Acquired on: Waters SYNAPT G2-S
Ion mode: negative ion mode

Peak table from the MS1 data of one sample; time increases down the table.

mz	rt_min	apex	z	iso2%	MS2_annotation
350.163	6.70	3.3e3	-	-
473.105	6.76	2.5e4	1	-
643.367	6.76	9.1e3	1	-
413.181	6.76	8.0e3	1	-
453.174	6.76	7.8e3	-	-
331.140	6.76	4.7e3	-	-
465.248	6.76	3.4e3	-	-
526.246	6.82	3.5e4	1	-
461.219	6.82	2.9e4	-	-
525.268	6.82	2.9e4	-	-
583.309	6.82	2.9e4	-	-
532.311	6.82	9.5e3	-	-
300.126	6.82	9.4e3	-	-
288.619	6.82	8.0e3	2	-
462.284	6.82	6.7e3	1	-
405.211	6.82	6.5e3	-	-
557.293	6.82	2.7e3	-	-
391.232	6.82	2.4e3	-	-
407.279	6.90	3.0e5	-	-	C24H39O5-
481.206	6.90	4.0e4	-	-
435.222	6.90	3.4e4	1	-
427.196	6.90	2.6e4	1	-
429.211	6.90	1.8e4	1	-
457.206	6.90	8.4e3	1	-
459.222	6.90	6.7e3	1	-
419.191	6.90	5.7e3	-	-
162.023	6.90	2.9e3	-	-
613.357	6.96	6.0e5	-	-
495.222	6.96	2.8e4	-	-
567.315	6.96	2.7e4	1	-
415.196	6.96	2.7e4	1	-
313.165	6.96	1.5e4	-	-
509.274	6.96	1.4e4	-	-
565.300	6.96	1.0e4	1	-
271.155	6.96	6.5e3	-	-
251.165	6.96	3.9e3	-	-
280.622	6.96	3.5e3	2	-
625.355	6.96	3.4e3	-	-
497.202	6.96	3.0e3	-	-
437.179	6.96	2.9e3	-	-
